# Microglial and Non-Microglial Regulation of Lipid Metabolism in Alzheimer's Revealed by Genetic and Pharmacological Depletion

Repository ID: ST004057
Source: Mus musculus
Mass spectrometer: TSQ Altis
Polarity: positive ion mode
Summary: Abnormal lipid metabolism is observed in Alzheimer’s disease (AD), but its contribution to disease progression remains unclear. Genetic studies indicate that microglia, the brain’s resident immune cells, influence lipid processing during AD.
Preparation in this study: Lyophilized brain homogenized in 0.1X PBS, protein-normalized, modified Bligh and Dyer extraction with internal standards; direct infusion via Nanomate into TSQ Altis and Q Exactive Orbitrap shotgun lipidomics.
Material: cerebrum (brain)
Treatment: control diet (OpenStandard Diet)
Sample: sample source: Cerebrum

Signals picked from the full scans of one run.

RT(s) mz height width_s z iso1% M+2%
356 854.2 2.6e5 5 - - -
356 964.8 2.4e5 23 - - -
356 919.4 2.4e5 14 - - -
356 878.9 2.4e5 14 - - -
356 998.6 2.3e5 21 - - -
356 977.7 2.3e5 52 - - -
356 928.7 2.2e5 10 - - -
356 726.2 2.1e5 9 - - -
356 980.9 1.8e5 12 - - -
357 896.6 3.1e5 30 - - -
357 871.8 3.0e5 14 - - -
357 847.0 2.7e5 5 - - -
357 893.0 2.2e5 10 - - -
357 609.8 2.2e5 8 - - -
357 992.0 2.0e5 36 - - -
357 666.7 2.0e5 30 - - -
357 979.2 2.0e5 8 - - -
357 611.8 1.9e5 8 - - -
357 858.2 1.8e5 6 - - -
357 884.1 1.8e5 8 - - -
358 728.1 3.1e5 12 - - -
358 922.8 2.5e5 6 - - -
358 879.7 2.4e5 60 - - -
358 907.0 2.3e5 16 - - -
358 974.9 2.2e5 14 - - -
358 940.1 2.1e5 26 - - -
358 998.3 2.1e5 10 - - -
358 926.1 2.1e5 7 - - -
358 672.2 2.0e5 16 - - -
358 866.2 1.9e5 13 - - -
358 994.8 1.9e5 16 - - -
358 676.8 1.9e5 8 - - -
358 720.2 1.8e5 6 - - -
358 826.6 6.0e5 10 - - -
358 749.2 4.1e5 9 - - -
358 607.8 3.0e5 4 - - -
358 964.1 2.8e5 19 1 82 -
358 609.4 2.8e5 41 - - -
358 643.3 2.6e5 15 - - -
358 608.8 2.4e5 8 - - -
358 932.3 2.2e5 22 - - -
358 664.3 1.9e5 22 - - -
358 626.9 1.7e5 10 - - -
359 672.8 8.0e5 6 - - -
359 969.3 2.2e5 7 - - -
359 656.8 2.0e5 10 - - -
359 993.3 1.8e5 28 - - -
359 625.0 1.8e5 32 - - -
360 743.7 1.5e6 3 - - -
360 958.9 3.1e5 14 - - -
360 905.3 2.5e5 17 - - -
360 958.1 2.0e5 10 - - -
360 950.8 1.9e5 30 - - -
361 717.8 4.8e5 6 - - -
361 872.6 4.5e5 6 - - -
361 873.3 2.0e5 6 - - -
361 935.9 2.0e5 9 - - -
362 891.6 5.9e5 6 - - -
362 684.9 3.5e5 5 - - -
362 882.3 1.8e5 8 - - -
362 952.5 3.2e5 14 - - -
362 660.5 2.7e5 7 - - -
362 940.6 2.3e5 16 - - -
362 968.0 2.3e5 26 - - -
362 938.6 2.2e5 5 - - -
362 990.5 2.0e5 18 - - -
362 996.0 1.7e5 14 - - -
363 869.0 3.4e5 12 1 61 -
363 951.7 2.8e5 31 - - -
363 619.1 2.1e5 4 - - -
363 974.0 2.0e5 11 - - -
363 962.7 1.9e5 34 - - -
363 644.0 1.7e5 5 - - -
364 676.5 5.8e5 3 - - -
364 709.8 3.1e5 4 - - -
365 902.7 4.9e5 12 - - -
366 703.3 2.8e5 25 1 62 -
366 969.8 2.6e5 12 - - -
366 983.8 2.6e5 325 - - -
366 721.7 2.5e5 9 - - -
366 887.9 2.4e5 16 - - -
366 936.3 2.3e5 15 - - -
366 967.6 2.3e5 15 - - -
366 922.2 2.3e5 9 - - -
366 875.1 1.7e5 10 - - -
366 778.6 7.1e5 39 - - -
366 619.5 5.4e5 8 - - -
366 900.6 4.0e5 102 - - -
366 620.4 3.6e5 9 - - -
366 918.6 3.5e5 15 - - -
366 870.7 3.2e5 74 - - -
366 883.7 3.2e5 34 - - -
366 611.4 2.9e5 72 - - -
366 727.4 2.9e5 20 - - -
366 700.2 2.7e5 9 - - -
366 890.6 2.7e5 43 - - -
366 986.5 2.6e5 8 - - -
366 844.1 2.6e5 22 - - -
366 917.7 2.5e5 22 - - -
366 982.8 2.4e5 16 - - -
366 972.8 2.3e5 38 - - -
366 939.0 2.3e5 7 - - -
366 641.1 2.1e5 23 - - -
366 707.1 1.9e5 5 - - -
366 872.2 1.7e5 9 - - -
367 933.8 3.8e5 30 1 80 -
367 685.4 3.0e5 37 - - -
367 663.5 2.8e5 42 - - -
367 956.1 2.4e5 9 - - -
367 880.9 2.4e5 18 - - -
367 991.5 2.2e5 6 - - -
367 622.1 2.0e5 6 - - -
367 868.0 1.7e5 7 - - -
368 685.6 4.1e5 44 - - -
368 911.9 2.8e5 31 - - -
368 994.5 2.8e5 10 - - -
368 909.7 2.6e5 11 - - -
368 931.3 2.4e5 25 - - -
368 878.5 2.3e5 25 - - -
368 942.1 2.2e5 7 - - -
368 960.8 2.2e5 28 - - -
368 666.0 2.0e5 34 - - -
368 714.0 2.0e5 15 - - -
368 668.1 2.0e5 12 - - -
368 975.6 1.9e5 12 - - -
369 651.1 2.8e5 16 - - -
369 652.5 2.6e5 35 - - -
369 939.6 2.5e5 26 - - -
369 901.3 1.8e5 9 - - -
370 613.4 8.6e5 14 - - -
370 748.5 5.7e5 19 - - -
370 673.3 5.1e5 18 - - -
370 938.1 4.3e5 6 - - -
370 655.4 2.7e5 26 - - -
370 658.6 2.5e5 16 - - -
370 877.8 2.4e5 22 - - -
370 912.2 2.3e5 8 - - -
370 919.3 2.2e5 12 - - -
370 952.9 2.2e5 34 - - -
370 874.5 2.1e5 18 - - -
370 880.1 2.0e5 6 - - -
370 928.1 4.2e5 7 - - -
370 927.0 3.3e5 25 - - -
370 926.6 3.0e5 34 - - -
370 968.7 2.7e5 21 - - -
370 637.5 2.5e5 18 - - -
370 861.3 2.5e5 10 - - -
370 613.7 2.4e5 6 - - -
370 894.0 2.4e5 10 - - -
370 667.2 2.2e5 14 - - -
370 993.8 2.1e5 31 - - -
371 997.8 3.5e5 23 - - -
371 997.1 2.8e5 10 - - -
371 874.2 2.7e5 11 - - -
371 895.0 2.3e5 15 - - -
371 712.0 1.7e5 6 - - -
372 675.9 2.4e5 6 - - -
372 976.0 2.4e5 10 - - -
372 713.2 2.3e5 8 - - -
373 930.8 4.5e5 5 - - -
373 974.4 2.3e5 37 1 68 -
373 638.0 2.0e5 23 - - -
373 902.2 1.8e5 4 - - -
373 639.8 1.8e5 3 - - -
374 659.3 4.6e5 8 - - -
374 726.9 2.1e5 7 - - -
374 986.9 2.0e5 6 - - -
374 615.5 1.3e6 9 - - -
374 885.7 3.8e5 18 - - -
374 673.7 3.4e5 12 - - -
374 867.2 2.5e5 7 - - -
374 915.3 2.4e5 15 - - -
374 889.0 2.1e5 6 - - -
374 988.6 2.0e5 12 - - -
374 845.3 1.9e5 6 - - -
374 986.3 1.9e5 12 - - -
374 979.2 1.8e5 19 - - -
374 623.7 1.8e5 9 - - -
375 626.4 4.0e5 17 - - -
375 970.3 2.3e5 12 - - -
375 952.0 2.2e5 7 - - -
375 989.6 2.1e5 4 - - -
376 871.7 7.0e5 6 - - -
376 656.6 5.1e5 3 - - -
376 908.1 2.2e5 12 1 89 -
376 664.5 2.2e5 38 - - -
376 951.1 1.7e5 14 - - -
377 665.4 2.6e5 26 - - -
377 641.5 2.5e5 34 - - -
377 862.2 2.1e5 14 - - -
377 875.5 1.8e5 6 - - -
378 896.8 4.7e5 31 - - -
378 634.4 4.1e5 7 - - -
378 883.9 3.0e5 12 - - -
378 843.7 2.9e5 6 - - -
378 977.2 2.6e5 25 - - -
378 637.3 2.5e5 24 - - -
378 699.2 2.5e5 6 - - -
378 978.7 2.4e5 66 - - -
378 929.5 2.4e5 10 - - -
378 961.3 2.1e5 33 - - -
378 898.3 2.0e5 16 - - -
378 881.8 2.0e5 20 - - -
378 975.6 2.0e5 6 - - -
378 972.3 1.8e5 6 - - -
378 720.6 3.0e5 50 - - -
378 955.4 3.0e5 47 - - -
378 985.4 2.6e5 20 - - -
378 865.1 2.5e5 16 - - -
378 935.2 1.9e5 9 - - -
378 879.2 1.7e5 30 - - -
379 947.1 3.2e5 6 - - -
379 648.5 2.6e5 93 - - -
379 981.9 2.2e5 18 - - -
379 950.3 1.9e5 26 - - -
379 624.6 1.7e5 4 - - -
380 995.5 2.2e5 6 - - -
380 989.0 1.8e5 8 - - -
380 941.2 1.7e5 6 - - -
380 963.3 1.7e5 8 - - -
381 850.8 3.6e5 10 - - -
381 868.6 2.7e5 22 - - -
381 912.2 2.7e5 14 - - -
381 676.8 2.5e5 11 - - -
381 970.9 2.5e5 84 - - -
381 966.8 2.4e5 26 - - -
381 956.5 2.3e5 14 - - -
381 959.8 2.1e5 18 - - -
381 957.2 2.0e5 30 - - -
381 964.7 2.0e5 9 - - -
382 940.7 5.2e5 13 - - -
382 942.0 3.6e5 6 1 80 -
382 928.8 2.4e5 26 - - -
382 690.5 2.4e5 34 - - -
382 939.5 2.3e5 4 - - -
382 684.0 1.9e5 14 - - -
382 878.1 1.9e5 5 - - -
382 778.9 4.3e5 12 - - -
382 862.7 4.2e5 6 - - -
382 716.8 3.3e5 3 - - -
382 976.1 2.5e5 6 - - -
382 875.2 2.3e5 14 - - -
382 952.5 1.9e5 14 - - -
383 719.3 2.5e5 18 - - -
383 924.6 2.2e5 22 - - -
383 921.2 2.1e5 38 - - -
383 917.3 2.1e5 5 - - -
383 934.2 1.9e5 8 - - -
383 995.2 1.9e5 8 - - -
383 928.6 1.8e5 10 - - -
383 625.2 1.8e5 7 - - -
384 651.4 7.7e5 4 - - -
384 890.3 2.7e5 15 1 85 -
384 988.1 2.4e5 15 - - -
384 870.2 2.3e5 22 - - -
384 871.3 2.2e5 6 - - -
384 650.0 2.2e5 9 - - -
384 622.9 1.6e5 4 - - -
385 635.5 5.2e5 9 - - -
385 941.7 3.2e5 32 - - -
385 894.5 3.1e5 14 - - -
385 634.5 2.6e5 18 - - -
385 903.9 2.5e5 6 - - -
385 954.3 2.3e5 24 - - -
385 951.6 2.0e5 29 - - -
386 996.5 3.5e5 15 - - -
386 920.0 3.0e5 22 - - -
386 998.8 2.7e5 35 - - -
386 953.9 2.4e5 9 - - -
386 690.1 2.3e5 10 - - -
386 956.8 2.3e5 5 - - -
386 918.3 2.3e5 13 - - -
386 932.1 2.3e5 7 - - -
386 923.9 2.2e5 18 - - -
386 874.1 2.2e5 13 - - -
386 963.6 1.9e5 8 - - -
386 749.8 3.9e5 17 - - -
386 945.6 3.0e5 44 - - -
386 887.9 2.9e5 19 - - -
386 973.8 2.6e5 16 - - -
386 971.9 2.5e5 22 - - -
386 938.7 2.4e5 30 - - -
386 624.4 2.2e5 6 - - -
386 882.9 2.1e5 5 - - -
386 958.7 2.0e5 27 - - -
387 710.4 4.9e5 5 - - -
387 628.6 4.5e5 3 - - -
387 687.8 4.4e5 5 - - -
387 621.3 3.8e5 29 - - -
387 884.4 2.9e5 6 - - -
387 967.8 2.5e5 22 - - -
387 610.4 2.0e5 23 - - -
387 952.9 1.9e5 14 - - -
387 952.1 1.9e5 4 - - -
387 652.7 1.9e5 6 - - -
387 641.7 1.7e5 14 - - -
388 617.5 1.2e6 3 - - -
388 868.1 3.4e5 5 - - -
388 856.2 2.8e5 10 - - -
388 987.5 2.8e5 25 - - -
388 932.9 2.6e5 15 - - -
388 846.1 2.3e5 11 - - -
388 698.1 2.0e5 6 - - -
388 616.0 1.9e5 6 - - -
388 714.3 1.9e5 10 - - -
389 854.3 4.0e5 12 - - -
389 878.7 2.4e5 12 - - -
389 701.1 2.4e5 6 - - -
390 657.5 7.8e5 4 - - -
390 853.7 3.3e5 9 - - -
390 872.6 3.1e5 14 - - -
390 907.7 2.8e5 45 - - -
390 973.5 2.6e5 30 - - -
390 956.3 2.5e5 5 - - -
390 654.7 2.4e5 14 - - -
390 907.3 2.4e5 14 - - -
390 942.0 2.3e5 3 - - -
390 902.3 2.2e5 10 - - -
390 880.6 2.2e5 9 - - -
390 923.0 2.2e5 28 - - -
390 906.3 2.2e5 6 - - -
390 984.2 2.1e5 26 - - -
390 981.5 2.1e5 47 - - -
390 980.3 2.1e5 12 - - -
390 943.7 2.8e5 22 - - -
390 715.9 2.5e5 10 - - -
390 611.4 2.5e5 7 - - -
390 989.3 2.0e5 11 - - -
390 970.5 2.0e5 13 - - -
390 901.3 1.9e5 6 - - -
390 619.9 1.8e5 7 - - -
391 687.0 2.4e5 6 - - -
391 905.6 2.3e5 54 - - -
391 949.4 2.0e5 21 - - -
391 636.8 1.9e5 14 - - -
391 941.1 1.9e5 13 - - -
392 650.5 3.5e5 16 - - -
392 975.6 2.3e5 10 - - -
393 827.3 3.7e5 11 - - -
393 843.4 3.0e5 7 - - -
393 898.3 2.9e5 14 - - -
393 908.8 1.8e5 6 - - -
394 623.4 6.9e5 5 - - -
394 619.1 2.3e5 7 - - -
394 889.4 2.2e5 17 - - -
394 903.1 1.9e5 6 - - -
394 633.3 2.8e5 7 - - -
394 605.1 2.7e5 14 - - -
394 958.0 2.4e5 18 - - -
394 917.3 2.3e5 7 - - -
395 673.2 5.9e5 26 - - -
395 998.2 2.6e5 10 - - -
395 935.2 2.1e5 5 - - -
395 706.2 1.8e5 3 - - -
396 722.1 2.8e5 5 - - -
396 875.2 1.8e5 7 - - -
397 677.9 4.7e5 4 - - -
397 826.8 2.8e5 10 - - -
397 641.3 2.5e5 9 - - -
397 978.0 2.0e5 15 - - -
398 715.6 1.3e6 3 1 70 -
398 946.7 2.5e5 50 - - -
398 957.8 2.5e5 28 - - -
398 634.6 1.9e5 4 - - -
398 659.7 6.9e5 3 - - -
398 730.2 4.4e5 13 - - -
398 981.9 3.5e5 6 - - -
398 661.7 3.0e5 11 - - -
398 826.1 2.4e5 7 - - -
398 911.9 2.4e5 12 - - -
398 980.8 2.1e5 51 - - -
398 984.6 2.0e5 11 - - -
399 887.6 2.8e5 22 - - -
399 671.7 2.5e5 6 - - -
399 986.3 2.1e5 6 - - -
399 978.4 1.8e5 10 - - -
400 645.5 6.6e5 13 - - -
400 922.1 4.0e5 4 - - -
400 658.7 2.6e5 25 - - -
400 856.9 2.6e5 6 - - -
400 931.9 2.2e5 6 - - -
400 950.6 2.2e5 21 - - -
400 953.9 1.8e5 12 - - -
401 965.6 3.7e5 13 - - -
401 911.5 3.2e5 18 - - -
401 672.5 2.5e5 6 - - -
401 903.3 2.3e5 12 - - -
401 936.6 2.3e5 5 - - -
401 717.1 2.1e5 5 - - -
401 609.1 2.1e5 6 - - -
402 989.7 4.1e5 22 1 86 -
402 627.6 3.2e5 17 - - -
402 639.0 2.6e5 18 - - -
402 652.8 2.1e5 7 - - -
402 893.0 2.1e5 10 - - -
402 626.6 2.0e5 6 - - -
402 919.1 4.0e5 5 - - -
402 656.2 2.2e5 10 - - -
402 891.6 2.0e5 5 - - -
403 901.3 2.9e5 10 - - -
